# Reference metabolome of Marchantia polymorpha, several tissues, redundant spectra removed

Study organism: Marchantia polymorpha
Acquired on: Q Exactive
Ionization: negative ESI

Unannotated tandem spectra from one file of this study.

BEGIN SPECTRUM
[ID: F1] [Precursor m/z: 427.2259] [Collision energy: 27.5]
Ion m/z, height
59.012, 19
61.987, 100
147.982, 6
202.846, 7
374.101, 6
END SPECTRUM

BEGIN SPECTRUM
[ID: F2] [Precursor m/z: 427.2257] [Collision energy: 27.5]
Ion m/z, height
59.012, 100
61.987, 47
96.958, 22
146.061, 16
187.075, 23
259.112, 19
259.132, 82
367.182, 90
END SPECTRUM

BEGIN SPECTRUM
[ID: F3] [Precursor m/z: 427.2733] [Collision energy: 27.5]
Ion m/z, height
59.012, 100
61.987, 58
91.039, 12
119.838, 9
147.978, 13
221.154, 62
361.274, 12
427.272, 14
END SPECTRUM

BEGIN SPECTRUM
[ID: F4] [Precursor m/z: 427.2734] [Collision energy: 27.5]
Ion m/z, height
59.012, 100
61.987, 30
293.325, 35
297.322, 34
381.406, 48
427.273, 75
END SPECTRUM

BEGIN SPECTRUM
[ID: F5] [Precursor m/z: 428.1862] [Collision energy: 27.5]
Ion m/z, height
71.049, 6
139.993, 9
146.081, 15
150.055, 10
153.000, 8
183.035, 21
184.043, 100
227.086, 20
281.096, 5
428.186, 96
END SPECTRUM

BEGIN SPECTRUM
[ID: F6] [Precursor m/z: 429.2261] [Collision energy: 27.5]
Ion m/z, height
59.012, 18
111.007, 9
128.034, 17
154.013, 11
212.107, 10
256.098, 25
301.203, 15
317.196, 23
319.213, 100
429.225, 99
END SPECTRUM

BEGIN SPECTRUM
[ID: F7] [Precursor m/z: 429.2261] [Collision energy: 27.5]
Ion m/z, height
59.012, 25
107.049, 19
128.034, 14
199.134, 11
229.087, 98
269.046, 33
317.197, 16
319.213, 94
391.138, 10
429.225, 100
END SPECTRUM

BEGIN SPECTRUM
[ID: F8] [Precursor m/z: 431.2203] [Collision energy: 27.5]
Ion m/z, height
78.958, 70
96.968, 5
152.995, 100
431.221, 11
END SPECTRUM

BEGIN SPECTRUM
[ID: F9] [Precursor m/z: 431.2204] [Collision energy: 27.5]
Ion m/z, height
78.958, 49
96.968, 6
152.995, 100
431.220, 7
END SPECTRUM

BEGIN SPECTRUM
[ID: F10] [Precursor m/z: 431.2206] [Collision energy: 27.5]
Ion m/z, height
59.012, 100
61.987, 23
96.959, 92
110.863, 28
181.902, 26
221.282, 26
283.921, 30
289.141, 27
348.386, 29
392.022, 27
END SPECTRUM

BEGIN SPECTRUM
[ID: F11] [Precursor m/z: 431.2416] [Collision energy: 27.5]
Ion m/z, height
72.020, 10
73.028, 10
80.915, 9
87.044, 61
139.075, 18
153.091, 18
261.223, 22
287.238, 22
305.249, 100
349.238, 14
END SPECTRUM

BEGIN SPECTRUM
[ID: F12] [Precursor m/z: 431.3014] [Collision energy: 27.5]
Ion m/z, height
59.012, 100
297.244, 8
END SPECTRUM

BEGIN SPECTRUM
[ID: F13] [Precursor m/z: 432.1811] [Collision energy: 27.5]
Ion m/z, height
74.023, 23
99.055, 22
128.034, 62
143.045, 84
160.006, 20
179.045, 18
210.088, 17
254.078, 27
272.089, 42
306.077, 100
END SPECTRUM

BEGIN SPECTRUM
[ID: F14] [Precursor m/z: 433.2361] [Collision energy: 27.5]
Ion m/z, height
59.012, 8
78.958, 50
96.968, 6
152.995, 100
433.238, 9
END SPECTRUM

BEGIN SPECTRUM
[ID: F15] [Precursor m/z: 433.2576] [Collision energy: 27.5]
Ion m/z, height
59.012, 22
87.044, 5
307.265, 18
319.228, 18
351.254, 100
433.256, 23
END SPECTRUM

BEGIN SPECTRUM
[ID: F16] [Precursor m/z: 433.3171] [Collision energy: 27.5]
Ion m/z, height
59.012, 100
299.259, 8
END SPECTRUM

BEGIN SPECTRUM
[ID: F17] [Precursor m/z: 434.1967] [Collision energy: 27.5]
Ion m/z, height
74.023, 25
99.055, 31
128.034, 78
143.045, 100
161.100, 15
179.045, 26
210.088, 23
254.078, 48
272.089, 57
434.197, 81
END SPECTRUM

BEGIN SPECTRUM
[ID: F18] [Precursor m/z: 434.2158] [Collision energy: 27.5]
Ion m/z, height
61.987, 100
87.044, 8
101.979, 19
259.208, 5
305.250, 12
344.185, 13
390.226, 16
434.216, 17
END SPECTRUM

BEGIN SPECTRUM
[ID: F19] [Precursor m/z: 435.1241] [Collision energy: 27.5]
Ion m/z, height
287.071, 5
288.079, 4
316.073, 5
351.141, 3
352.916, 3
363.140, 7
379.134, 4
391.134, 6
407.129, 8
435.124, 100
END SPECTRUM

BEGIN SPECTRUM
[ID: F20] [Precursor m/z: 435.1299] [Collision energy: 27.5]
Ion m/z, height
81.033, 31
93.033, 5
106.041, 5
123.044, 100
149.023, 5
229.087, 79
255.066, 20
273.077, 44
435.130, 81
END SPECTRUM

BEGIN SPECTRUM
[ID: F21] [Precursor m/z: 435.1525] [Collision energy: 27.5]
Ion m/z, height
212.083, 11
240.065, 5
255.089, 100
END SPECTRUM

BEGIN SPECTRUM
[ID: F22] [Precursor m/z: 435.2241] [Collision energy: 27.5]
Ion m/z, height
57.033, 100
59.012, 82
71.012, 16
73.028, 8
85.028, 11
99.044, 92
101.023, 42
113.023, 10
125.023, 27
291.181, 38
END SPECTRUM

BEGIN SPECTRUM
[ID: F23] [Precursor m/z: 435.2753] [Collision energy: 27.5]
Ion m/z, height
59.012, 100
END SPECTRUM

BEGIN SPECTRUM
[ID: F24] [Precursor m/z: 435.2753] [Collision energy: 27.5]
Ion m/z, height
59.012, 100
78.958, 7
152.995, 9
END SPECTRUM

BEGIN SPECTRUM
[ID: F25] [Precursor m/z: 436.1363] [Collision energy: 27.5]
Ion m/z, height
61.987, 100
132.044, 29
134.060, 14
148.040, 7
152.071, 45
176.035, 7
208.061, 10
297.125, 13
341.114, 27
373.141, 75
END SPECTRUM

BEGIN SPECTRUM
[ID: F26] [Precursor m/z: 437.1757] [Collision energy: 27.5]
Ion m/z, height
121.028, 4
198.068, 5
206.073, 3
209.059, 4
210.068, 10
403.134, 9
405.149, 5
421.144, 6
422.153, 3
437.176, 100
END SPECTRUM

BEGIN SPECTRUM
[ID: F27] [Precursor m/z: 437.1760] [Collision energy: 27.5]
Ion m/z, height
59.012, 3
118.028, 4
121.028, 4
146.024, 9
152.995, 7
198.068, 2
209.061, 2
210.068, 4
301.218, 8
437.176, 100
END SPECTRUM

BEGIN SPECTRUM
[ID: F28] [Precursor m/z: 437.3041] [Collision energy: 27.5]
Ion m/z, height
61.987, 62
77.999, 51
80.071, 53
94.924, 100
135.895, 62
139.101, 71
148.141, 72
301.006, 82
END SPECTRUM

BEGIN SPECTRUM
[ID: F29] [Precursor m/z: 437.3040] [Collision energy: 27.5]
Ion m/z, height
70.911, 63
101.063, 79
104.081, 75
250.306, 100
END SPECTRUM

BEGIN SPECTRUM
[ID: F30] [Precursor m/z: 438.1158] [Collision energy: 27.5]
Ion m/z, height
61.987, 24
68.997, 14
80.049, 18
120.044, 33
132.044, 100
150.055, 36
168.066, 35
313.120, 58
331.130, 58
375.120, 22
END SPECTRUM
